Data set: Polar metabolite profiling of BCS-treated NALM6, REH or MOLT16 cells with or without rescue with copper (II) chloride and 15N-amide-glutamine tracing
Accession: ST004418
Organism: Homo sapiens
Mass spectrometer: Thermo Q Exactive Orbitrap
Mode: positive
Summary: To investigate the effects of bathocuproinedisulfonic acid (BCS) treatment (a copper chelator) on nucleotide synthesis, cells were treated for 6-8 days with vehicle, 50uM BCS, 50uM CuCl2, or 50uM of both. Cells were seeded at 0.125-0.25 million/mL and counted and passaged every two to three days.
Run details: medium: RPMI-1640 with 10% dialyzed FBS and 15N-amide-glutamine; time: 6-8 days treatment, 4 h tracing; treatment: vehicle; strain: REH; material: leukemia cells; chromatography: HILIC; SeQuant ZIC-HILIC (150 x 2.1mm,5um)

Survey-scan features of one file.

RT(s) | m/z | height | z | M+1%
584 | 80.973 | 2.8e5 | - | -
584 | 148.078 | 2.2e5 | - | -
584 | 115.039 | 2.1e5 | - | -
584 | 460.203 | 2.0e5 | - | -
585 | 184.099 | 4.2e5 | - | -
585 | 179.064 | 2.1e5 | - | -
585 | 158.165 | 1.8e5 | - | -
585 | 76.458 | 1.3e5 | - | -
587 | 710.114 | 8.5e5 | 1 | 37
587 | 345.104 | 5.6e5 | - | -
587 | 184.058 | 4.3e5 | - | -
587 | 173.202 | 2.3e5 | - | -
587 | 351.074 | 1.6e5 | - | -
587 | 364.122 | 1.6e5 | - | -
587 | 74.060 | 1.5e5 | - | -
587 | 138.091 | 9.7e4 | - | -
588 | 184.142 | 5.9e5 | - | -
588 | 176.103 | 3.8e5 | - | -
588 | 262.091 | 2.5e5 | - | -
588 | 274.103 | 1.5e5 | - | -
588 | 130.090 | 1.0e5 | - | -
590 | 88.039 | 8.2e5 | - | -
590 | 116.034 | 4.2e5 | - | -
590 | 176.056 | 3.5e5 | - | -
590 | 335.090 | 2.5e5 | - | -
590 | 146.165 | 2.2e5 | - | -
590 | 444.379 | 2.0e5 | - | -
590 | 421.334 | 2.0e5 | - | -
590 | 76.459 | 1.9e5 | - | -
590 | 121.045 | 1.9e5 | - | -
590 | 110.071 | 1.6e5 | - | -
590 | 174.076 | 1.5e5 | - | -
590 | 184.094 | 1.5e5 | - | -
590 | 405.196 | 1.5e5 | - | -
591 | 837.141 | 4.4e5 | 1 | 30
591 | 159.077 | 3.9e5 | - | -
591 | 691.132 | 3.8e5 | - | -
591 | 430.035 | 2.1e5 | - | -
591 | 92.047 | 1.8e5 | - | -
591 | 378.068 | 1.4e5 | - | -
591 | 128.144 | 1.4e5 | - | -
591 | 200.185 | 1.2e5 | - | -
591 | 329.004 | 1.2e5 | - | -
593 | 530.055 | 2.5e5 | - | -
593 | 340.987 | 2.2e5 | - | -
593 | 114.055 | 1.4e5 | - | -
593 | 112.124 | 9.2e4 | - | -
594 | 437.091 | 5.6e5 | - | -
594 | 136.061 | 4.7e5 | - | -
594 | 247.092 | 3.8e5 | - | -
594 | 272.999 | 2.9e5 | - | -
594 | 126.266 | 2.6e5 | - | -
594 | 563.120 | 2.0e5 | - | -
594 | 270.053 | 1.9e5 | - | -
594 | 157.061 | 1.7e5 | - | -
594 | 227.066 | 1.6e5 | - | -
594 | 328.123 | 1.3e5 | - | -
594 | 173.092 | 1.2e5 | - | -
594 | 388.086 | 9.8e4 | - | -
596 | 140.011 | 8.1e5 | - | -
596 | 196.061 | 5.7e5 | - | -
596 | 376.026 | 4.3e5 | - | -
596 | 677.077 | 2.8e5 | - | -
596 | 504.769 | 2.5e5 | - | -
596 | 398.081 | 2.3e5 | - | -
596 | 177.033 | 2.2e5 | - | -
596 | 560.077 | 2.1e5 | - | -
596 | 309.078 | 2.0e5 | - | -
596 | 699.059 | 1.6e5 | - | -
596 | 941.147 | 1.5e5 | - | -
596 | 716.153 | 1.4e5 | - | -
596 | 229.957 | 1.4e5 | - | -
596 | 115.123 | 1.3e5 | - | -
596 | 442.037 | 9.0e4 | - | -
596 | 396.112 | 7.1e4 | - | -
597 | 322.087 | 8.7e5 | 1 | 17
597 | 505.101 | 8.2e5 | - | -
597 | 528.056 | 7.3e5 | - | -
597 | 454.118 | 4.5e5 | 1 | 28
597 | 214.071 | 4.1e5 | - | -
597 | 584.145 | 3.9e5 | - | -
597 | 336.139 | 3.8e5 | - | -
597 | 981.139 | 3.7e5 | - | -
597 | 543.027 | 3.7e5 | - | -
597 | 345.033 | 3.6e5 | - | -
597 | 279.081 | 3.0e5 | - | -
597 | 320.073 | 2.9e5 | - | -
597 | 190.048 | 2.7e5 | - | -
597 | 397.068 | 1.5e5 | - | -
597 | 271.103 | 1.2e5 | - | -
597 | 198.186 | 1.2e5 | - | -
597 | 206.102 | 1.1e5 | - | -
597 | 384.294 | 1.1e5 | - | -
597 | 112.125 | 1.0e5 | - | -
599 | 529.048 | 3.4e5 | - | -
599 | 489.115 | 2.1e5 | - | -
599 | 315.079 | 1.8e5 | - | -
599 | 155.011 | 1.6e5 | - | -
599 | 216.087 | 1.6e5 | - | -
599 | 251.185 | 1.4e5 | - | -
